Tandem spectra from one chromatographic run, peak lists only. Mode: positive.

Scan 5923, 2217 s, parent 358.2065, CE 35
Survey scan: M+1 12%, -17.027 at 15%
{"masses": [341.138, 340.372, 312.361, 219.144, 330.094, 327.976, 286.240, 298.233, 237.108, 215.023, 193.998, 196.018, 312.983, 269.117],
 "heights": [100, 88, 14, 10, 10, 10, 8, 7, 5, 4, 4, 4, 4, 3]}

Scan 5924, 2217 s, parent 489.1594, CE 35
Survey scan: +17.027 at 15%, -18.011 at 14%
{"masses": [471.149, 342.049, 327.283, 335.046, 341.180, 445.318, 454.119, 277.221, 357.184, 313.132, 317.200, 191.992, 443.305, 191.142],
 "heights": [100, 73, 39, 27, 22, 20, 19, 19, 19, 18, 13, 11, 11, 11]}

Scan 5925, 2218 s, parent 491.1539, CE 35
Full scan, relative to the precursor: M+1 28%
{"masses": [473.216, 438.192, 329.384, 328.215, 312.176, 455.109, 344.068, 437.486, 327.166, 311.167, 456.164, 326.342, 420.107, 474.373],
 "heights": [100, 69, 67, 60, 59, 38, 33, 31, 29, 28, 26, 22, 22, 18]}

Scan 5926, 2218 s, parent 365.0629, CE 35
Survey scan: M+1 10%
{"masses": [306.210, 347.053, 305.217, 307.149, 200.966, 248.959, 331.191, 293.164, 300.168, 203.150, 329.043, 173.178, 299.094, 263.263],
 "heights": [100, 36, 32, 23, 20, 8, 5, 5, 4, 3, 3, 2, 2, 2]}

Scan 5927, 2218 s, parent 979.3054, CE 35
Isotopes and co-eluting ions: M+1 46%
{"masses": [891.381, 913.490, 818.116, 575.416, 847.933],
 "heights": [100, 71, 54, 49, 42]}

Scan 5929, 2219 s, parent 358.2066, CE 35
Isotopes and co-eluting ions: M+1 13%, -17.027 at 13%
{"masses": [341.107],
 "heights": [100]}

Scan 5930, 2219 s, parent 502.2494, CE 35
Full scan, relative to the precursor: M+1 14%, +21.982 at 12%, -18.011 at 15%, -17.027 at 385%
{"masses": [484.181, 191.038, 466.136, 209.017, 352.947, 352.296, 485.177],
 "heights": [100, 67, 35, 18, 12, 4, 3]}

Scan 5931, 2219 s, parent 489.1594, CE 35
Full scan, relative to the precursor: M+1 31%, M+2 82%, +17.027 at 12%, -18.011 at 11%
{"masses": [438.042, 312.115, 329.358, 473.294, 327.239, 420.208, 311.097, 481.986, 424.705, 315.352, 436.980, 349.150, 297.056, 412.731],
 "heights": [100, 83, 80, 68, 62, 28, 27, 25, 23, 21, 20, 19, 16, 16]}

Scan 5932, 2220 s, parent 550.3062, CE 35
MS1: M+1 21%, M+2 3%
{"masses": [371.137, 372.274, 297.212],
 "heights": [100, 21, 7]}

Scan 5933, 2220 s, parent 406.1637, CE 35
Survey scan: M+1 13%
{"masses": [259.115, 388.187, 347.182, 285.087, 348.323, 387.416],
 "heights": [100, 8, 5, 2, 2, 2]}

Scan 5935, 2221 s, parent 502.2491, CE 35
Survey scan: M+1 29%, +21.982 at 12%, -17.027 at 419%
{"masses": [484.131, 191.018, 466.121, 352.965, 209.084, 352.282, 485.105, 373.073],
 "heights": [100, 78, 36, 13, 12, 9, 6, 4]}

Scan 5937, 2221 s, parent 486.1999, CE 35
{"masses": [341.193, 235.009, 323.089, 295.055, 207.066, 145.941, 146.934, 440.284, 191.059, 467.912, 253.265, 177.061, 320.957, 221.184],
 "heights": [100, 23, 18, 14, 11, 11, 7, 6, 6, 4, 4, 3, 3, 2]}

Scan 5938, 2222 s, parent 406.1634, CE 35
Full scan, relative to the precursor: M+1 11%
{"masses": [259.134, 388.144, 347.288, 312.913, 348.284, 284.884],
 "heights": [100, 12, 4, 3, 3, 2]}

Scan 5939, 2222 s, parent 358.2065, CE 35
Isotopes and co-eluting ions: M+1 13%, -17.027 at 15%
{"masses": [342.219, 341.271],
 "heights": [100, 23]}

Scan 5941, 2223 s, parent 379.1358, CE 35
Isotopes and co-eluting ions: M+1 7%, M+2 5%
{"masses": [321.141, 277.088, 361.111, 333.126, 360.404, 170.847, 343.085],
 "heights": [100, 8, 8, 6, 5, 5, 3]}

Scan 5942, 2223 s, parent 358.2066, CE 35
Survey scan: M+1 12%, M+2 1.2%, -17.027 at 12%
{"masses": [342.166, 341.116, 269.119, 313.256, 283.135, 343.987, 309.050, 300.116, 299.245, 311.026, 315.014, 316.182, 323.143, 294.128],
 "heights": [100, 59, 9, 8, 7, 7, 6, 5, 5, 4, 4, 3, 3, 3]}

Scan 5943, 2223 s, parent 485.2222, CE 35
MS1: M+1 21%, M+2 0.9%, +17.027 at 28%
{"masses": [341.126, 235.075, 323.164, 295.024, 146.011, 207.087, 191.056, 440.305, 146.934, 177.096, 253.160, 221.021, 308.113, 209.069],
 "heights": [100, 24, 19, 13, 10, 10, 7, 6, 5, 4, 4, 3, 3, 3]}

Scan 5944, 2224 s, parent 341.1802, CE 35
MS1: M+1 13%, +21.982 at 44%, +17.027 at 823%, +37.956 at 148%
{"masses": [323.166, 235.077, 295.148, 102.912, 133.057, 191.055, 146.927, 207.058, 220.982, 177.057, 253.048, 279.067, 239.179, 297.055],
 "heights": [100, 91, 46, 36, 35, 24, 24, 23, 12, 11, 10, 8, 7, 5]}

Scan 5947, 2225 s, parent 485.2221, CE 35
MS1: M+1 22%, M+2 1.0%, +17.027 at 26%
{"masses": [342.105, 325.133, 341.000, 235.070, 324.112, 236.061, 469.126, 145.982, 441.337, 335.115, 191.207, 147.015, 144.037, 207.014],
 "heights": [100, 61, 40, 24, 20, 17, 15, 14, 13, 12, 11, 10, 10, 9]}

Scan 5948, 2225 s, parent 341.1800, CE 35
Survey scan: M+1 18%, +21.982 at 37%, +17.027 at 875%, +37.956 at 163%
{"masses": [323.081, 235.051, 295.148, 133.019, 103.021, 146.933, 191.035, 207.025, 177.078, 253.170, 221.065, 279.034, 239.206, 297.137],
 "heights": [100, 96, 50, 41, 36, 31, 29, 23, 17, 15, 13, 11, 7, 6]}

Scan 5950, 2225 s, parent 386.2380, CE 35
{"masses": [341.098, 323.169, 235.041],
 "heights": [100, 6, 3]}

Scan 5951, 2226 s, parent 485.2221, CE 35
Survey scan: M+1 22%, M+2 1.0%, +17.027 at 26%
{"masses": [341.130, 235.023, 323.110, 295.004, 145.993, 207.044, 191.074, 177.054, 468.331, 147.029, 440.167, 279.014, 162.930, 335.163],
 "heights": [100, 25, 20, 14, 10, 7, 6, 4, 4, 4, 3, 3, 3, 3]}

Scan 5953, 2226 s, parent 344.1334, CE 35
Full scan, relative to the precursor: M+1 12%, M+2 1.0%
{"masses": [164.953, 146.971, 308.945, 179.996, 181.863],
 "heights": [100, 67, 16, 11, 9]}

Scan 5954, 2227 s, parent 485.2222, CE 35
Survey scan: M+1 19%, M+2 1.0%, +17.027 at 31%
{"masses": [342.178, 341.137, 325.092, 235.047, 335.144, 324.037, 221.991, 236.135, 469.204, 147.001, 145.955, 296.064, 177.171, 323.139],
 "heights": [100, 58, 32, 24, 18, 14, 13, 12, 11, 10, 10, 10, 9, 8]}

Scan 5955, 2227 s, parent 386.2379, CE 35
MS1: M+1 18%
{"masses": [341.178, 323.158, 235.065],
 "heights": [100, 5, 3]}

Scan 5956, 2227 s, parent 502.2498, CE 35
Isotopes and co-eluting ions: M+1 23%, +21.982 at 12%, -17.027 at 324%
{"masses": [486.159, 469.216, 468.177, 297.065, 327.280, 487.205, 364.963, 422.827, 366.174, 357.107, 190.940, 484.175, 307.025, 444.739],
 "heights": [100, 20, 19, 18, 15, 14, 11, 10, 8, 7, 6, 5, 5, 4]}

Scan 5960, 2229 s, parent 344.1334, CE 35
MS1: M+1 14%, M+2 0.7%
{"masses": [164.924, 146.964, 308.838, 180.040, 181.923],
 "heights": [100, 69, 19, 10, 8]}

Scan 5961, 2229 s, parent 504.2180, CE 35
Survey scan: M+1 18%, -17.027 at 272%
{"masses": [486.258, 468.221, 297.129, 327.207, 469.292, 487.202, 422.926, 472.255, 253.279, 495.180, 365.320, 302.184, 341.295, 302.981],
 "heights": [100, 37, 26, 24, 14, 12, 10, 9, 7, 7, 6, 6, 5, 5]}

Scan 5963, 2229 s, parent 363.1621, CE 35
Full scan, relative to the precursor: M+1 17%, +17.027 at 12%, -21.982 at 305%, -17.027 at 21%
{"masses": [305.188],
 "heights": [100]}

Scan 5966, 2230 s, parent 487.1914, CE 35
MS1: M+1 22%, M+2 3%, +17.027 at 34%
{"masses": [341.097, 326.171, 470.167, 323.076, 325.339, 359.092, 295.204, 274.144, 235.010, 343.239, 413.252, 342.206, 297.238, 145.149],
 "heights": [100, 63, 43, 27, 23, 21, 17, 15, 13, 12, 8, 8, 7, 7]}

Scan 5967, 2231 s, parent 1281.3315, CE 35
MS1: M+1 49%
{"masses": [1262.113, 1257.202],
 "heights": [100, 88]}

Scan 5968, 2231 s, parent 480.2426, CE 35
{"masses": [318.179, 317.239, 462.215, 349.297, 319.239, 150.982],
 "heights": [100, 55, 9, 5, 4, 3]}

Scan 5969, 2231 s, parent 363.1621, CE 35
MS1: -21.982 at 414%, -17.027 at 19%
{"masses": [305.226],
 "heights": [100]}

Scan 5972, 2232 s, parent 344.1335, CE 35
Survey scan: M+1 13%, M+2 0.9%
{"masses": [164.951, 166.021, 147.990, 327.025, 309.692, 147.087, 183.055, 289.149, 181.047, 316.992, 330.175, 162.038, 336.131, 313.381],
 "heights": [100, 55, 55, 29, 24, 18, 15, 11, 11, 10, 7, 6, 5, 5]}

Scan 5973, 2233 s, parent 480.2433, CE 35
{"masses": [318.080, 317.095, 462.227, 349.270, 319.276, 150.972, 471.269],
 "heights": [100, 46, 6, 4, 3, 2, 2]}

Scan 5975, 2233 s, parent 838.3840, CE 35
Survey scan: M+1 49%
{"masses": [810.436, 820.512, 821.427, 793.451, 803.333, 804.417, 709.455, 776.400, 792.836, 691.370, 658.437, 811.427, 778.334, 796.358],
 "heights": [100, 79, 74, 63, 23, 22, 17, 14, 13, 8, 8, 7, 7, 7]}

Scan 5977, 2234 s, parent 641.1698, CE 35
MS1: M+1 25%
{"masses": [480.206, 479.271, 318.167, 317.098, 462.294],
 "heights": [100, 39, 22, 17, 2]}

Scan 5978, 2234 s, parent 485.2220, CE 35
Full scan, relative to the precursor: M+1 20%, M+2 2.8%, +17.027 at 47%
{"masses": [335.218, 467.343, 333.109, 323.285, 476.159, 466.361, 320.930, 309.163, 441.197, 449.255, 305.261, 275.111, 427.229, 287.134],
 "heights": [100, 32, 24, 14, 8, 8, 8, 8, 8, 6, 6, 5, 4, 3]}

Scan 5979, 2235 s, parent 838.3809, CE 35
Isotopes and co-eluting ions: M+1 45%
{"masses": [821.375, 810.416, 793.284, 820.399, 804.324, 709.351, 803.277, 776.389, 658.318, 681.358, 691.303, 779.286, 471.295, 796.398],
 "heights": [100, 87, 79, 64, 23, 21, 20, 15, 10, 8, 7, 7, 6, 6]}

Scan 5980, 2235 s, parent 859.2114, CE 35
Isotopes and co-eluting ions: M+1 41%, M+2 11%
{"masses": [534.986, 697.069, 449.121, 287.163, 611.174, 743.895, 696.356, 679.098, 433.022, 764.952, 635.368, 431.237, 565.276, 840.975],
 "heights": [100, 92, 80, 61, 20, 20, 19, 18, 17, 16, 16, 16, 16, 16]}

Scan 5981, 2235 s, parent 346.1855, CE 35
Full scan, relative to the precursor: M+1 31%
{"masses": [300.180, 325.187, 328.042, 285.135, 315.291, 310.820, 165.013, 329.312, 181.184, 219.059, 302.272, 327.060, 165.986, 301.006],
 "heights": [100, 73, 56, 51, 49, 36, 29, 24, 22, 22, 21, 19, 19, 17]}

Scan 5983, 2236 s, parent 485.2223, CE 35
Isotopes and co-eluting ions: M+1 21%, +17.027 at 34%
{"masses": [335.212, 333.155, 467.269, 338.934, 146.853, 320.838, 442.523, 427.308, 305.382, 468.292, 191.226, 323.206, 441.099, 275.137],
 "heights": [100, 33, 30, 20, 10, 8, 7, 7, 6, 6, 5, 5, 5, 5]}

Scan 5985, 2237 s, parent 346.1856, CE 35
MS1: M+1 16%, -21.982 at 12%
{"masses": [325.138, 300.178, 328.246, 334.003, 167.038, 165.888, 164.941, 333.160, 223.218, 310.137, 327.205, 224.162, 279.704, 329.106],
 "heights": [100, 85, 78, 54, 20, 18, 16, 16, 16, 15, 12, 12, 11, 10]}

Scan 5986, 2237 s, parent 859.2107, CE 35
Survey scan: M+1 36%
{"masses": [697.093, 287.123, 727.022, 535.020, 449.290, 595.337, 841.495, 679.228, 696.244, 846.925, 697.958, 663.119, 583.276, 517.075],
 "heights": [100, 53, 53, 41, 36, 16, 15, 15, 14, 12, 10, 10, 10, 9]}

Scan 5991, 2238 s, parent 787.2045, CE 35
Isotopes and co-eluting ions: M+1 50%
{"masses": [287.074],
 "heights": [100]}

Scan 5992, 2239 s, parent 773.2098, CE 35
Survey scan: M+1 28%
{"masses": [641.087, 479.133, 611.258, 317.053, 448.924, 754.750],
 "heights": [100, 42, 23, 19, 4, 2]}

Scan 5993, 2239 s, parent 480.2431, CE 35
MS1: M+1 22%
{"masses": [349.269, 463.230, 319.122, 403.147, 291.236, 282.996, 316.989, 350.335, 361.131, 433.193, 407.156, 445.096, 472.283, 283.884],
 "heights": [100, 46, 36, 11, 10, 9, 8, 8, 7, 7, 7, 5, 5, 3]}

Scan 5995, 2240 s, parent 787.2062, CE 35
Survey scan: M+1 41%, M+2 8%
{"masses": [287.095],
 "heights": [100]}

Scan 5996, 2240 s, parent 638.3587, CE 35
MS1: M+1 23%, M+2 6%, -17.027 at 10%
{"masses": [459.220, 371.259, 415.174],
 "heights": [100, 2, 2]}

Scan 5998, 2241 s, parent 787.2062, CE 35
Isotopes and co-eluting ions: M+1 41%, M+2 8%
{"masses": [287.080, 288.034],
 "heights": [100, 48]}

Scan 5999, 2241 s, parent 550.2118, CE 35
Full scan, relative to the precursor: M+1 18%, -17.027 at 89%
{"masses": [371.265, 377.157, 496.856, 532.315, 469.283, 478.922, 531.378, 488.337, 388.187, 321.099, 533.157, 297.102, 515.008, 387.347],
 "heights": [100, 44, 26, 20, 14, 11, 8, 8, 7, 6, 6, 6, 6, 5]}

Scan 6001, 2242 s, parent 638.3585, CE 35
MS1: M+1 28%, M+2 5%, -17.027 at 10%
{"masses": [459.191, 371.127, 415.340],
 "heights": [100, 2, 2]}

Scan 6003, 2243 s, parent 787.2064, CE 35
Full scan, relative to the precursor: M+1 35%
{"masses": [287.047, 288.089],
 "heights": [100, 41]}

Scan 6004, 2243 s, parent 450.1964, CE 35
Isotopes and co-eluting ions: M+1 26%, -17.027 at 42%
{"masses": [432.238, 166.964, 414.447, 397.180, 433.148, 415.222, 288.209, 373.174, 259.276, 378.978, 391.799, 376.142, 441.339, 271.225],
 "heights": [100, 95, 82, 79, 74, 59, 32, 24, 23, 19, 17, 16, 14, 12]}

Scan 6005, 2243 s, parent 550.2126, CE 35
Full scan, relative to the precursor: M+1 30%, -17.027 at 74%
{"masses": [371.263, 377.020, 532.460, 496.897, 469.155, 479.097, 531.530, 488.156, 297.242, 388.193, 373.076, 320.773, 489.203, 514.556],
 "heights": [100, 44, 22, 21, 13, 11, 8, 6, 6, 6, 6, 6, 5, 5]}

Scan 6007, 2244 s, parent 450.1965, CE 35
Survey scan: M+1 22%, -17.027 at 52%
{"masses": [432.294, 166.906, 414.432, 288.225, 415.234, 397.303, 433.047, 373.208, 259.037, 187.947, 422.106, 380.367, 396.663, 325.737],
 "heights": [100, 51, 47, 42, 30, 26, 24, 19, 17, 17, 15, 13, 10, 9]}

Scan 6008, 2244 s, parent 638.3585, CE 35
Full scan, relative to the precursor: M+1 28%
{"masses": [460.313, 459.259, 315.140, 621.341, 445.306, 372.297],
 "heights": [100, 43, 14, 4, 2, 2]}

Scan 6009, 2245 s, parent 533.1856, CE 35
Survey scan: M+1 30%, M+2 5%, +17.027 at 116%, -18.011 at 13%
{"masses": [285.142, 515.266, 489.400, 371.161, 475.273, 354.308, 357.221, 403.174, 367.295, 523.631, 465.081, 516.819, 404.318, 497.181],
 "heights": [100, 64, 50, 32, 22, 22, 22, 21, 17, 16, 16, 15, 15, 15]}

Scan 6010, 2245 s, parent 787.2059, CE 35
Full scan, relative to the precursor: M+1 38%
{"masses": [287.136, 288.098, 289.121],
 "heights": [100, 63, 41]}

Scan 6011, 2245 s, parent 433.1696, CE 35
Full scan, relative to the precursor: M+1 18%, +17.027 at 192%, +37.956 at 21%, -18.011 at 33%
{"masses": [405.071, 349.096, 415.232, 271.121, 253.244, 389.314, 295.158, 414.472, 406.142, 367.363, 377.084, 334.005, 387.080, 373.096],
 "heights": [100, 96, 74, 44, 33, 30, 22, 20, 18, 17, 16, 15, 13, 12]}

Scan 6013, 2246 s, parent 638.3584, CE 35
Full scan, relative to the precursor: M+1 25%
{"masses": [460.326, 459.318, 621.325, 315.228, 442.166, 354.227, 576.771, 445.085],
 "heights": [100, 42, 10, 5, 4, 3, 3, 3]}

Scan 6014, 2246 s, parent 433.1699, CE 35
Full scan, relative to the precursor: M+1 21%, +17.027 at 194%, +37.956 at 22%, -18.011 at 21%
{"masses": [349.209, 415.167, 271.099, 405.242, 295.051, 389.075, 253.238, 386.877, 319.835, 377.229, 405.876, 362.428, 363.188, 416.413],
 "heights": [100, 86, 58, 53, 34, 34, 31, 31, 29, 28, 22, 19, 19, 18]}

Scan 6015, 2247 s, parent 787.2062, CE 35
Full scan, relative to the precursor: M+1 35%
{"masses": [287.066, 288.049, 289.055],
 "heights": [100, 67, 40]}

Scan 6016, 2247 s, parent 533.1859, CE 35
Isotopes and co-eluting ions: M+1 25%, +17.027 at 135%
{"masses": [285.223, 515.289, 371.276, 383.113, 470.290, 277.146, 421.330, 177.167, 190.809, 475.336, 516.425, 473.115, 497.272, 368.257],
 "heights": [100, 81, 23, 17, 16, 15, 14, 12, 12, 12, 11, 11, 11, 10]}

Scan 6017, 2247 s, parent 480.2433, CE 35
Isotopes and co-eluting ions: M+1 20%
{"masses": [349.182, 463.153, 403.139, 361.153, 407.016, 319.354, 433.223, 445.156, 317.132, 472.022, 350.076, 404.230, 464.227, 435.267],
 "heights": [100, 81, 42, 42, 31, 23, 23, 20, 17, 12, 7, 7, 6, 6]}

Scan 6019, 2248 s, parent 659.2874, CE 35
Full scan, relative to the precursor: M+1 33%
{"masses": [497.274, 641.235, 640.340, 496.250, 498.273, 512.377, 597.134, 478.403, 483.021, 639.232, 479.276, 364.073, 614.472, 623.361],
 "heights": [100, 51, 20, 13, 12, 9, 7, 7, 5, 5, 5, 5, 4, 4]}

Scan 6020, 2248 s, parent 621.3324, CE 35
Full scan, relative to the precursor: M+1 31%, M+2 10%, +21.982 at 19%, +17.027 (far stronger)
{"masses": [603.360, 513.955, 492.374, 495.887, 445.393, 561.696, 499.937, 282.045, 577.230, 559.402, 465.472, 519.061, 431.219, 473.422],
 "heights": [100, 38, 29, 26, 26, 26, 25, 23, 21, 19, 18, 16, 15, 8]}

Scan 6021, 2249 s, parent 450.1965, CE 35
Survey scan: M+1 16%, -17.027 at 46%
{"masses": [434.298, 333.389, 406.206, 417.125, 288.196, 399.010, 306.232, 392.740, 407.955, 416.207, 376.955, 443.008, 290.099, 409.265],
 "heights": [100, 64, 60, 52, 42, 40, 31, 30, 29, 26, 25, 24, 22, 20]}

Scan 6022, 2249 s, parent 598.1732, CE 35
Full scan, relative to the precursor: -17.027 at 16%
{"masses": [580.128, 562.127, 460.218, 532.236, 459.242, 514.170, 458.108, 544.223, 478.264, 578.094, 502.192, 526.277, 477.358, 560.207],
 "heights": [100, 23, 17, 13, 8, 7, 7, 7, 7, 5, 4, 4, 3, 2]}

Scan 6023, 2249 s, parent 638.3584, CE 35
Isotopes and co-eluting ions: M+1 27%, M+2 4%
{"masses": [461.126, 446.055, 493.328, 622.089, 210.994, 424.651, 622.689, 560.989, 554.490, 399.306, 535.261, 592.223, 596.307, 401.115],
 "heights": [100, 86, 52, 44, 43, 34, 34, 29, 29, 29, 28, 26, 26, 25]}

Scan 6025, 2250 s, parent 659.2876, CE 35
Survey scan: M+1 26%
{"masses": [497.390, 641.278, 496.758, 640.490, 574.048, 478.364, 498.335, 539.257, 620.828, 527.235, 460.334, 319.382, 482.993, 422.056],
 "heights": [100, 69, 60, 27, 20, 20, 16, 13, 10, 9, 8, 7, 7, 6]}

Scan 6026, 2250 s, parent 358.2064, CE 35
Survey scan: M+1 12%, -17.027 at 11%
{"masses": [341.186, 340.324, 330.223, 298.275],
 "heights": [100, 17, 3, 2]}

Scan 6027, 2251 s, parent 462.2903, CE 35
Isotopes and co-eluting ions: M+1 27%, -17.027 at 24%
{"masses": [445.206],
 "heights": [100]}

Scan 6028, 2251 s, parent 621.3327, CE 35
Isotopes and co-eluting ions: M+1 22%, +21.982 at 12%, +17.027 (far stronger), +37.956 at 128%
{"masses": [603.338, 582.948, 565.537, 604.553, 612.318, 546.051, 449.062, 284.968, 547.194, 233.019, 593.053, 492.125, 383.397, 585.314],
 "heights": [100, 60, 55, 49, 40, 28, 24, 21, 20, 20, 19, 19, 17, 13]}

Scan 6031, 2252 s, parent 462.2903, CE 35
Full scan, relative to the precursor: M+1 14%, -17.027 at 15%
{"masses": [445.242],
 "heights": [100]}

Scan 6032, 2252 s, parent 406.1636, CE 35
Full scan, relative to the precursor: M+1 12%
{"masses": [259.087, 388.118, 277.045, 285.072, 313.042],
 "heights": [100, 15, 9, 2, 2]}

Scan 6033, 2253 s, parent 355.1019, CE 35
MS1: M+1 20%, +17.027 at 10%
{"masses": [337.119, 163.006, 193.080, 327.151, 338.935, 266.997, 235.152],
 "heights": [100, 41, 34, 5, 3, 3, 3]}

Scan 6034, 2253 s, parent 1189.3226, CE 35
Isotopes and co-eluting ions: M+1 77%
{"masses": [1171.279, 1034.639, 653.074, 440.968, 1164.725],
 "heights": [100, 99, 67, 59, 46]}

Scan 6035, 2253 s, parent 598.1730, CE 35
{"masses": [580.118, 562.137, 460.199, 532.198, 514.237, 544.074, 478.204, 458.136, 459.174, 578.224, 526.291, 502.197, 436.136, 560.183],
 "heights": [100, 23, 18, 10, 8, 8, 8, 7, 6, 5, 5, 4, 3, 3]}

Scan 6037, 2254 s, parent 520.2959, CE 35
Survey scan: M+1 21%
{"masses": [341.146],
 "heights": [100]}

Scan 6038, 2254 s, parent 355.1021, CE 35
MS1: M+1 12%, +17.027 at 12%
{"masses": [337.198, 193.036, 163.027, 340.211, 319.188],
 "heights": [100, 27, 17, 3, 2]}

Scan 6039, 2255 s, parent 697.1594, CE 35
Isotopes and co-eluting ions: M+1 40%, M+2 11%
{"masses": [449.011, 287.160, 535.219, 679.232, 517.122, 534.546, 643.029, 624.995, 678.538, 329.174, 473.114, 650.870],
 "heights": [100, 96, 16, 5, 4, 3, 3, 3, 2, 2, 2, 2]}

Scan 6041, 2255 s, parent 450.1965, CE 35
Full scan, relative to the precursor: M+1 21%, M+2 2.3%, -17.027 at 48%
{"masses": [433.182, 289.126, 441.798, 167.961, 385.048, 416.074, 260.250, 421.265, 397.833, 407.171, 362.755, 434.248, 392.319, 369.105],
 "heights": [100, 67, 38, 30, 27, 27, 22, 21, 21, 20, 19, 18, 18, 17]}

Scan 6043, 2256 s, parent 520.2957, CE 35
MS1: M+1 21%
{"masses": [341.118],
 "heights": [100]}

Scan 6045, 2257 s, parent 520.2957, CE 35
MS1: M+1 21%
{"masses": [342.131, 341.189, 177.002],
 "heights": [100, 94, 3]}

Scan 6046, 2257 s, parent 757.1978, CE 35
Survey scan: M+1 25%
{"masses": [287.018],
 "heights": [100]}

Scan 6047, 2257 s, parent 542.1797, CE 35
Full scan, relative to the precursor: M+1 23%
{"masses": [524.141, 506.302, 523.538, 333.126, 395.158, 499.245, 377.211, 379.128, 505.672, 334.206, 481.286, 431.329, 351.328, 380.170],
 "heights": [100, 41, 19, 14, 13, 9, 9, 7, 4, 3, 3, 3, 3, 2]}

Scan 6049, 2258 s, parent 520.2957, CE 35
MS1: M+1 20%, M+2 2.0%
{"masses": [342.202, 341.135],
 "heights": [100, 50]}

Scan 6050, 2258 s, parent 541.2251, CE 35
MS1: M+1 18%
{"masses": [333.158, 523.189, 499.226, 379.224, 481.281, 351.115, 493.135, 421.158, 427.203, 524.189, 360.783, 487.650, 463.279, 508.128],
 "heights": [100, 63, 62, 61, 24, 21, 19, 15, 14, 13, 9, 7, 7, 5]}

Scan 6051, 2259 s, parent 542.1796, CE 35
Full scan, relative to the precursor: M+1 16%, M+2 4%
{"masses": [524.165, 506.307, 395.158, 523.485, 377.209, 379.189, 333.204, 499.169, 505.669, 431.214, 334.318, 413.039, 351.058, 403.107],
 "heights": [100, 41, 14, 12, 9, 7, 7, 6, 5, 5, 3, 2, 2, 2]}

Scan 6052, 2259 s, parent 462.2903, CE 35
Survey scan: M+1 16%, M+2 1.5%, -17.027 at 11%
{"masses": [446.215, 301.062, 445.458],
 "heights": [100, 30, 23]}

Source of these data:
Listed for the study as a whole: Petroselinum crispum, blank sample
Mass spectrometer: LTQ-FT (Thermo Fisher Scientific)
This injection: organism: Petroselinum crispum; tissue: shoot; cultivar: Paramount; treatment: greenhouse grown
Project: LC-MS analysis of parsley
